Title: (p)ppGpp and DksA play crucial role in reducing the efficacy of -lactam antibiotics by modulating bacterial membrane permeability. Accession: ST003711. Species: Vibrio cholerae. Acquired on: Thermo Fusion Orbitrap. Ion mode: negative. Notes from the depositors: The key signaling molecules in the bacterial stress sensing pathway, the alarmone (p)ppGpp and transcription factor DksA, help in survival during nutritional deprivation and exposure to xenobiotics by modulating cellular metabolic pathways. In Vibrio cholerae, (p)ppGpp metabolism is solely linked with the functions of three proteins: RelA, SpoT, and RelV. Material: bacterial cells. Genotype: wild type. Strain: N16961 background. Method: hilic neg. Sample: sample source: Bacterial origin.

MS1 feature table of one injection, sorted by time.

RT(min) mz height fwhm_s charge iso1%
2.56 89.0242 2.0e6 11 1 4
2.56 162.9569 1.1e5 12 - -
2.56 329.1104 8.3e4 11 1 13
2.56 243.9682 5.9e4 11 - -
2.59 171.0078 7.5e4 18 1 7
2.59 282.8965 7.2e4 20 1 6
2.59 217.0120 5.8e4 9 - -
2.62 135.0311 1.6e6 21 1 5
2.62 279.0391 1.1e6 16 1 10
2.62 304.0634 1.1e5 21 1 10
2.62 333.0941 1.0e5 12 1 14
2.65 243.0624 4.5e5 20 1 12
2.65 302.0663 3.4e5 21 - -
2.65 208.9638 6.6e4 20 - -
2.68 324.0951 7.5e5 32 1 14
2.71 450.3591 1.3e6 9 1 28
2.71 426.3147 1.3e5 9 1 29
2.71 433.3438 1.3e5 9 1 26
2.71 402.2702 6.9e4 9 1 20
2.74 436.3434 5.7e5 9 1 27
2.74 326.1108 1.5e5 25 1 13
2.74 412.2990 8.4e4 9 1 28
2.74 266.0897 5.8e4 25 1 13
2.77 312.0951 1.0e5 20 1 13
2.80 128.9594 9.4e4 23 - -
2.80 374.0187 7.1e4 9 - -
2.83 274.0934 3.2e6 9 1 12
2.83 310.0701 3.4e5 9 1 12
2.83 337.0891 1.4e5 9 - -
2.83 549.1940 1.4e5 7 1 25
2.83 348.0260 1.1e5 7 - -
2.89 422.3278 2.3e6 11 1 27
2.89 408.3122 9.0e5 11 1 26
2.89 394.2965 2.5e5 9 1 26
2.89 405.3125 2.1e5 9 1 23
2.89 398.2833 2.0e5 9 1 25
2.89 384.2677 1.5e5 11 1 26
2.89 374.2388 9.3e4 11 1 25
2.89 118.9306 7.7e4 25 - -
2.89 391.2968 5.8e4 11 1 31
2.89 357.2146 5.4e4 11 1 15
2.95 218.1035 3.7e6 7 1 9
2.95 254.0802 4.1e5 7 - -
2.95 160.0614 2.3e5 7 - -
2.95 256.0772 1.4e5 7 - -
2.95 292.0361 1.2e5 7 - -
2.95 281.0992 8.3e4 5 - -
2.95 88.0402 8.2e4 9 - -
2.98 300.1818 4.7e5 7 1 17
2.98 231.1351 1.2e5 7 - -
2.98 75.0086 6.2e4 11 - -
3.01 146.0457 5.2e6 7 1 5
3.01 188.0928 3.9e5 7 1 8
3.01 137.0355 3.3e5 7 - -
3.01 116.0351 2.9e5 9 - -
3.01 74.0246 2.0e5 7 - -
3.01 219.9785 1.7e5 7 - -
3.01 362.0843 1.3e5 9 1 15
3.01 131.0348 1.3e5 12 1 5
3.01 104.0352 7.6e4 5 - -
3.01 444.2466 7.3e4 7 - -
3.01 327.0948 6.7e4 5 - -
3.04 128.0352 1.2e6 7 - -
3.04 177.0404 7.2e5 11 1 7
3.04 187.0975 2.2e5 7 - -
3.04 283.0686 2.2e5 7 - -
3.04 217.1194 1.5e5 7 - -
3.04 87.0086 1.5e5 12 - -
3.04 105.0192 1.4e5 12 - -
3.04 359.1251 1.0e5 7 - -
3.04 132.0301 9.3e4 7 - -
3.04 274.1411 8.8e4 7 - -
3.04 221.9755 5.6e4 7 - -
3.04 201.9679 5.2e4 7 - -
3.04 165.0226 5.2e4 9 - -
3.04 149.0454 5.1e4 9 - -
3.07 185.0455 1.3e5 9 1 8
3.07 135.8946 6.2e4 14 - -
3.07 141.0556 5.5e4 9 - -
3.10 134.8945 5.1e5 14 - -
3.10 187.0724 2.8e5 7 - -
3.10 136.8916 1.7e5 14 - -
3.10 258.1461 1.2e5 9 1 10
3.13 127.0399 4.6e5 9 1 7
3.13 171.0298 2.9e5 9 1 7
3.13 110.0358 2.1e5 14 1 4
3.13 208.9858 1.9e5 9 1 8
3.13 173.0567 1.2e5 7 - -
3.13 282.9185 8.7e4 7 - -
3.13 96.9696 5.5e4 14 - -
3.24 158.9889 6.7e4 106 - -
3.36 218.1034 2.0e5 9 1 9
3.36 330.0693 8.4e4 32 - -
3.36 304.0536 8.3e4 30 - -
3.45 303.0504 7.0e5 32 - -
3.45 162.8390 5.9e4 41 - -
3.48 305.0474 2.3e5 32 - -
3.51 215.0674 1.7e5 16 1 11
3.57 341.0062 1.7e5 28 1 12
3.57 365.0507 9.4e4 28 1 15
